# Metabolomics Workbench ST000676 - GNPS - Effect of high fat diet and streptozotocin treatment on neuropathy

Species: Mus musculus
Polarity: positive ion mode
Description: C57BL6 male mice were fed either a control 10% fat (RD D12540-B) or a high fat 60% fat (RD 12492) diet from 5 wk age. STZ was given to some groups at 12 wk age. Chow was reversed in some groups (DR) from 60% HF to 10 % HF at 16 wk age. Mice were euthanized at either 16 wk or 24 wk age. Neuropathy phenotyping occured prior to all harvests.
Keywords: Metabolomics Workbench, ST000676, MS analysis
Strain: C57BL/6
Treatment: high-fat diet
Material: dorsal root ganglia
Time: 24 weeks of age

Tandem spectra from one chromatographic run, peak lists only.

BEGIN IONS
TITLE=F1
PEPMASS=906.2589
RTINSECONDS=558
906.2603 100
429.0893 40
355.0707 28
341.0184 13
281.0516 11
221.0844 9
503.1071 5
295.1033 4
889.2344 3
415.0367 3
207.0328 3
266.9983 2
651.1476 2
400.9860 2
903.3688 2
577.1255 2
147.0653 2
489.0558 2
369.1227 2
END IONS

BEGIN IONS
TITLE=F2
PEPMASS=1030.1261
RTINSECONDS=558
466.5368 100
480.5150 7
481.5308 6
900.7370 5
894.6686 5
END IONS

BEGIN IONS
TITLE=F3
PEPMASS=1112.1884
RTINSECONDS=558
1112.1847 100
548.5786 71
564.6033 61
590.6260 6
520.5768 4
END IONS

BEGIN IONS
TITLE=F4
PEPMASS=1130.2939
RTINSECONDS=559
1130.2937 100
371.1010 14
355.0708 12
445.1190 10
429.0901 8
466.5315 3
341.0157 3
566.6000 3
281.0551 3
467.5289 2
519.1428 2
266.9986 2
689.6634 2
1112.8590 1
503.1228 1
1126.6337 1
281.0448 1
565.6202 1
467.5551 1
297.0840 1
324.9901 1
223.0610 1
564.6185 1
564.5991 1
221.0850 1
519.1192 1
690.6448 1
END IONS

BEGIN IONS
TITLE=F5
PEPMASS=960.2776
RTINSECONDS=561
960.2831 100
901.7458 63
902.7505 48
873.7139 26
872.6951 15
184.0722 11
71.0620 10
872.7268 9
681.6281 6
548.5781 5
412.4529 5
900.7576 4
682.6438 3
922.7332 3
943.8030 3
354.4137 3
663.4431 3
END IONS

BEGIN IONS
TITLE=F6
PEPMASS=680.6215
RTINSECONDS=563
680.6212 100
663.4539 31
607.3911 10
551.3259 8
495.2657 6
579.6270 2
662.6818 2
593.6411 2
439.2024 1
END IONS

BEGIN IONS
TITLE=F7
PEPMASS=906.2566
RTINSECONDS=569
906.2611 100
429.0900 22
355.0703 15
341.0185 6
281.0508 5
221.0838 4
503.1104 2
889.2378 2
295.1040 1
415.0378 1
207.0321 1
577.1271 1
267.0002 1
END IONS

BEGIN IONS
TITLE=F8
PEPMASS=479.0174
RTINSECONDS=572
88.1133 100
89.1151 16
END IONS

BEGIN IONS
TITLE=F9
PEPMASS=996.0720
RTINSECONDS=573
977.8602 100
480.5502 24
996.0718 19
264.2683 6
577.5727 5
END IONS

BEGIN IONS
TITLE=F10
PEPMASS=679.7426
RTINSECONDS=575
592.6376 100
679.7429 21
88.1136 10
END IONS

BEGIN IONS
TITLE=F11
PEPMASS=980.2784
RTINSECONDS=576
980.2767 100
429.0885 26
503.1073 23
355.0700 18
281.0512 17
341.0180 9
221.0842 8
415.0360 5
963.2533 5
295.1029 4
963.7285 3
207.0320 3
369.1209 2
147.0650 2
266.9990 2
977.1401 1
400.9836 1
326.9652 1
725.1625 1
END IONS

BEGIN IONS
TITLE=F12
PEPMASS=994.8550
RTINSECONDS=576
976.8502 100
994.8528 89
576.5704 14
264.2671 7
548.5381 6
558.5623 4
END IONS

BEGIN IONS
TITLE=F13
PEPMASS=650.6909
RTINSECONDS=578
650.6913 100
592.6386 82
59.0632 12
END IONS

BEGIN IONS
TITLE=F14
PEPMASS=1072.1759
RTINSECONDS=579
480.5504 100
1072.1819 29
1054.8971 5
1053.8904 5
END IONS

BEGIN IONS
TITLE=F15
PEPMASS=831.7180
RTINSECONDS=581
355.0666 100
690.6542 46
281.0500 29
429.0900 20
395.4044 18
394.4077 17
221.0853 16
503.1036 14
339.2926 12
415.0408 10
821.6489 10
441.4855 9
577.1178 8
59.0628 8
400.9886 7
266.9999 7
440.4852 7
341.0270 7
340.2916 7
771.5345 6
669.6510 5
494.5621 5
147.0656 4
207.0333 4
END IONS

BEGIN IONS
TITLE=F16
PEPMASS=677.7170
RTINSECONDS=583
677.7095 100
576.6102 12
621.6331 12
579.5335 8
642.6354 6
590.6320 5
380.3567 4
102.1271 2
659.7017 2
592.6417 2
660.6629 2
660.4859 2
659.6663 2
593.6445 1
393.4085 1
620.6393 1
619.6486 1
548.6188 1
619.6938 1
660.5591 1
660.5955 1
660.6271 1
617.6541 1
593.6693 1
361.3493 1
396.3521 1
660.6843 1
660.7097 1
END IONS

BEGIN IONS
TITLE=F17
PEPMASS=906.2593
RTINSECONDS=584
906.2598 100
429.0891 22
355.0703 15
341.0188 7
281.0504 5
221.0840 5
503.1089 2
889.2367 2
415.0387 2
295.1043 1
207.0325 1
267.0004 1
651.1481 1
400.9862 1
END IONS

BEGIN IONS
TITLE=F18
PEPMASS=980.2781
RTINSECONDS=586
980.2789 100
429.0891 14
503.1083 12
281.0507 9
355.0701 9
341.0174 5
221.0831 4
415.0351 2
963.2578 2
295.1043 2
207.0322 1
369.1213 1
147.0648 1
266.9986 1
END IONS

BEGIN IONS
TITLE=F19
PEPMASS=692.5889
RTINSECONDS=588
414.2696 100
577.5226 95
413.2645 65
301.1399 31
605.6443 28
302.1450 28
675.5740 14
674.7205 12
634.6923 11
675.4968 10
469.3730 10
657.6623 9
455.3574 7
604.6525 6
415.3353 5
675.7023 5
88.1110 4
END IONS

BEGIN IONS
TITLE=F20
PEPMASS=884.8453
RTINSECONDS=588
494.5653 100
867.7095 30
849.8033 13
575.5024 5
606.6580 5
END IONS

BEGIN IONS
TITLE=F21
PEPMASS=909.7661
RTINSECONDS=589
909.7668 100
59.0628 5
431.0851 3
430.0918 2
357.0670 2
356.0689 2
429.0834 2
355.0699 2
824.6895 2
432.0869 1
433.0860 1
281.0535 1
343.0071 1
282.0573 1
892.7040 1
358.0665 1
342.0247 1
343.0283 1
341.0114 1
850.6641 1
222.0831 1
223.0828 1
207.0318 1
906.8390 1
221.0809 1
283.0468 1
344.0093 1
END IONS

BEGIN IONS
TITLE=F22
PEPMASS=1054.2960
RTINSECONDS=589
1054.2976 100
355.0701 26
429.0891 18
503.1078 17
281.0516 14
221.0846 9
1037.2738 8
341.0184 7
577.1271 6
415.0372 5
295.1041 4
369.1228 3
207.0323 3
266.9989 2
147.0656 2
1050.9189 2
1021.2353 1
799.1786 1
489.0543 1
400.9857 1
END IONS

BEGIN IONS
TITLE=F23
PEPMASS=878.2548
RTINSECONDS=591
878.2592 100
355.0706 50
371.1042 43
445.1154 25
341.0121 24
281.0523 22
429.0865 13
519.1698 12
693.6619 8
223.0579 8
541.4495 8
597.4952 7
297.0821 7
237.0806 6
266.9909 5
533.4590 4
519.1280 4
503.0876 4
102.1272 4
221.0841 3
601.5310 3
599.5032 3
598.4848 3
598.5024 3
597.4738 3
237.0896 3
429.0659 3
415.0293 3
END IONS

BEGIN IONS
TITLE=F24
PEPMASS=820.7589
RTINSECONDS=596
547.4645 100
575.4966 96
577.5087 88
549.4763 83
523.4632 68
576.5060 67
546.4608 65
548.4733 64
574.4903 61
522.4610 60
521.4521 54
803.7011 45
520.4457 37
524.4748 28
525.4797 28
603.5320 22
605.5445 20
551.4939 20
545.4600 19
550.4936 19
604.5367 17
573.4946 14
579.5263 13
519.4402 13
602.5189 12
508.5813 11
578.5270 9
785.6931 9
END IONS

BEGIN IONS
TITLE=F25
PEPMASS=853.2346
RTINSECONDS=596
853.2365 100
548.7867 26
549.7799 25
612.8813 23
548.7645 18
599.5026 12
575.5030 10
599.5298 8
550.7959 7
573.5104 7
613.8943 6
614.8973 6
572.4586 4
508.5832 4
573.4700 4
571.4488 3
623.5293 2
850.9990 2
687.5850 2
END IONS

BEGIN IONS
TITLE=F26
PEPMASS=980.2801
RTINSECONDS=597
980.2798 100
429.0896 13
503.1072 11
355.0693 9
281.0503 9
341.0170 4
221.0843 3
415.0370 2
963.2516 2
295.1028 1
207.0322 1
369.1184 1
147.0647 1
977.1441 1
267.0004 1
END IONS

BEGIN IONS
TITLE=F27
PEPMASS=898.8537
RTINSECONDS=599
508.5827 100
601.5110 34
600.5082 31
881.7525 24
599.5037 12
END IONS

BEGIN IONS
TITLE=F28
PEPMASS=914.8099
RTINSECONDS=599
914.8063 100
88.1138 13
603.5364 10
897.7522 4
508.5797 3
601.5225 2
615.5027 2
59.0627 1
897.7859 1
600.5010 1
617.5116 1
602.5390 1
614.4822 1
429.1111 1
797.6638 1
END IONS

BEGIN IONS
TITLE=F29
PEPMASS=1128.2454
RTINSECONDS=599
508.5830 100
429.0903 69
355.0712 62
281.0518 25
503.1104 24
1111.2911 22
221.0851 18
341.0192 15
295.1040 10
369.1213 8
577.1268 8
415.0341 7
207.0314 5
651.1491 4
END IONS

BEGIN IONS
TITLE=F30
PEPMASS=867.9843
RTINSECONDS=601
523.4682 100
623.5106 57
595.4667 37
563.8005 30
611.8802 23
511.5981 19
509.5720 17
613.8845 17
311.2337 17
580.5233 17
565.8115 15
601.5179 14
851.7398 12
611.9094 10
851.7130 10
580.5385 8
808.5774 8
571.4698 7
579.5025 7
564.7907 7
799.6620 6
612.8785 5
599.5005 5
578.5134 5
567.4387 5
521.4474 5
END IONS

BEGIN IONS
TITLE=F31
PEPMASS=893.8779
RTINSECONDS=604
549.4862 100
858.7110 67
828.6670 54
876.6940 29
88.1124 28
623.5032 25
825.7033 20
547.4853 20
876.7505 19
311.2375 15
877.7126 15
827.6638 14
606.5480 12
799.6993 11
621.4844 10
620.5322 9
834.6220 9
575.3752 9
323.0939 9
89.1171 9
846.6772 8
605.5526 8
877.7678 7
816.5974 7
816.6429 7
508.5706 7
621.4543 7
649.5092 6
END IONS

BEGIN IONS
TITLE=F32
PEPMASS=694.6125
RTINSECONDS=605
694.6098 100
579.5330 59
677.5840 25
457.3674 9
417.3377 6
485.4044 5
153.0917 4
191.1814 3
219.1347 3
265.2541 3
191.1053 3
END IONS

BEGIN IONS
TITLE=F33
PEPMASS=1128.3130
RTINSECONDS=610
1128.3143 100
429.0890 15
355.0696 14
281.0510 6
503.1078 5
1111.2876 5
221.0830 5
341.0172 3
295.1027 2
577.1246 2
369.1208 2
415.0365 2
207.0301 1
651.1453 1
147.0658 1
266.9983 1
END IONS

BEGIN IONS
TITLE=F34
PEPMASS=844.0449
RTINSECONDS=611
184.0758 100
827.6897 57
573.4633 40
827.7202 29
577.5166 24
564.6557 24
547.4730 23
825.8675 19
825.8107 19
574.4832 16
534.5865 8
END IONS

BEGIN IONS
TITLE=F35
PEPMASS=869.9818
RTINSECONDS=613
573.4950 100
851.8408 56
597.4923 54
599.4935 51
549.4852 43
601.5156 42
575.5104 40
184.0742 30
684.6192 29
855.7859 24
853.7308 24
572.4747 22
549.5276 18
853.7604 18
575.4911 17
571.4618 15
522.5989 15
603.5250 13
574.4792 13
571.4794 13
599.5258 11
837.7638 11
833.7894 11
685.6144 9
852.7034 8
624.5196 7
598.5077 7
261.2357 6
END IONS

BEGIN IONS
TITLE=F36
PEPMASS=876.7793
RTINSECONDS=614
876.7880 100
578.5150 13
577.5064 13
859.7570 12
579.5198 10
602.5131 9
576.5012 9
603.5168 9
601.5092 5
575.4940 4
691.6535 4
604.5326 3
580.5263 2
600.5078 2
605.5330 2
574.4915 2
581.5316 1
841.7502 1
690.6482 1
858.7488 1
END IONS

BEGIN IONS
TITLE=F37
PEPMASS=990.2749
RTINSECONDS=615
990.2869 100
355.0689 42
371.1030 37
429.0937 18
341.0164 18
281.0516 17
445.1136 14
356.0743 13
430.0869 7
297.0829 7
372.1077 6
905.7370 6
223.0610 5
446.1447 5
282.0583 5
446.1115 5
905.7872 4
357.0692 4
904.7473 4
266.9964 4
503.0939 4
373.1008 4
372.0959 3
651.1388 3
343.0243 3
207.0300 3
431.0858 3
504.1146 3
END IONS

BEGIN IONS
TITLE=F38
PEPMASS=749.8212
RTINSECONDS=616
749.8179 100
648.7001 95
662.7186 34
102.1281 22
END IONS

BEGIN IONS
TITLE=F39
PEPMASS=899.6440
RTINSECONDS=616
882.7621 100
602.5208 86
600.5056 81
601.5175 69
599.5025 65
604.5366 45
603.5353 30
864.7539 18
626.5230 17
576.5078 16
598.4922 13
575.5046 10
597.4883 7
896.9132 7
339.2896 6
261.2215 6
628.5368 6
263.2364 6
625.5191 6
337.2737 4
END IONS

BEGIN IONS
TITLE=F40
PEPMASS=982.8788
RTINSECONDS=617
982.8685 100
102.1291 14
281.0515 10
429.0906 10
430.0897 9
505.1058 8
431.0866 8
355.0721 7
504.1075 7
356.0734 6
357.0718 5
283.0483 5
221.0834 5
282.0517 5
506.1068 5
432.0867 4
503.1056 4
341.0167 4
966.2521 4
342.0193 3
222.0850 2
343.0159 2
416.0403 2
184.0725 2
821.7734 2
207.0319 2
295.1044 2
358.0724 2
END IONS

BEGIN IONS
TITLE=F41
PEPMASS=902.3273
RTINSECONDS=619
902.3157 100
597.8626 44
602.5160 32
603.5258 22
604.5287 21
613.8895 21
579.5215 16
601.5165 15
884.7714 14
580.5284 12
885.7709 10
578.5233 9
600.5089 9
605.5331 6
628.5248 5
596.8596 4
627.5113 4
900.7844 4
577.5073 3
627.5393 3
599.5007 3
717.6858 3
606.5258 2
184.0732 2
339.2812 2
340.2876 2
264.2451 2
581.5350 2
END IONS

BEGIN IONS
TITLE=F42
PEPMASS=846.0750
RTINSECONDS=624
661.6162 100
573.4789 62
549.4782 46
536.6044 40
575.5227 35
184.0755 33
536.6310 32
575.4993 30
547.4863 24
549.5091 22
548.4972 20
661.6530 13
574.5019 10
829.7609 4
END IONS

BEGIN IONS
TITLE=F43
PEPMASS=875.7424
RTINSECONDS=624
602.5211 100
576.5053 95
578.5202 86
575.5018 76
601.5173 74
577.5170 67
858.7625 51
604.5355 41
603.5356 23
574.4919 10
263.2372 9
840.7532 9
872.9909 7
573.4874 5
265.2525 5
264.2404 5
313.2739 5
END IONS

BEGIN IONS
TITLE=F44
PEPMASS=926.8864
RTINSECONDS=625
627.5348 100
629.5508 96
601.5193 87
909.7915 69
536.6140 30
599.5044 20
603.5332 14
891.7795 6
605.5437 6
604.5356 6
END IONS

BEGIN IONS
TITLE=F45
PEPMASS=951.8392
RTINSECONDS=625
934.7946 100
604.5371 93
652.5380 79
603.5347 59
651.5328 34
630.5556 33
654.5579 24
578.5231 19
629.5512 17
650.5219 16
602.5201 15
678.5553 13
577.5220 12
653.5515 11
601.5170 8
624.5104 8
339.2894 8
626.5245 7
313.2581 6
916.7725 5
649.5194 5
948.7910 5
314.2612 5
END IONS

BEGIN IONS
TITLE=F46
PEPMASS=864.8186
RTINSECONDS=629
591.5270 100
565.5132 88
590.5243 83
564.5078 78
577.5139 68
579.5267 54
576.5085 46
578.5233 45
567.5268 36
566.5228 34
563.5027 31
605.5421 26
589.5204 24
604.5388 21
593.5422 17
575.5056 14
592.5366 13
847.7676 10
562.4932 5
603.5393 5
END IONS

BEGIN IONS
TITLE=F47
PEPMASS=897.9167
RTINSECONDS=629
599.5059 100
600.5099 85
601.5204 67
880.7491 66
881.7628 33
552.5037 26
576.5011 24
602.5105 20
575.5070 20
598.4877 20
624.4966 17
551.5011 15
577.5168 15
597.4861 14
603.5327 13
615.5293 10
862.7391 10
894.8403 9
207.9987 9
810.6090 9
END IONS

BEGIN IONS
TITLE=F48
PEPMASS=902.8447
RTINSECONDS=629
603.5276 100
602.5237 92
605.5428 65
604.5395 60
885.7844 47
601.5187 47
600.5087 12
629.5436 7
867.7754 6
628.5411 5
607.5588 5
578.5248 5
579.5276 5
606.5547 5
END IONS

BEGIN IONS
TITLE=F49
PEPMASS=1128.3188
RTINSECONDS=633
1128.3179 100
429.0870 13
355.0678 11
281.0491 5
503.1049 4
1111.2876 3
221.0841 3
341.0185 2
295.1009 2
415.0357 1
577.1258 1
369.1180 1
207.0289 1
651.1444 1
END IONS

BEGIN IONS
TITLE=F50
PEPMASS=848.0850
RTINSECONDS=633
575.5013 100
577.5133 53
549.4921 39
550.4874 34
574.4840 28
576.5092 28
551.5107 21
548.4677 17
662.6125 13
603.5416 11
573.4829 11
760.8298 10
551.4932 8
549.5204 8
662.6274 6
746.8141 6
575.4693 6
603.6338 5
578.6287 5
548.5027 5
313.2712 5
760.5951 5
601.5428 4
END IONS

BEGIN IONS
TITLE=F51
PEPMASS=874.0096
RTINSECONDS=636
575.5035 100
601.5206 66
576.5080 59
577.5176 49
184.0727 44
600.5106 34
689.6501 30
602.5240 28
574.4953 23
856.7503 21
573.4902 20
603.5354 18
599.4946 14
688.6238 6
185.0774 5
855.8627 4
857.7387 4
END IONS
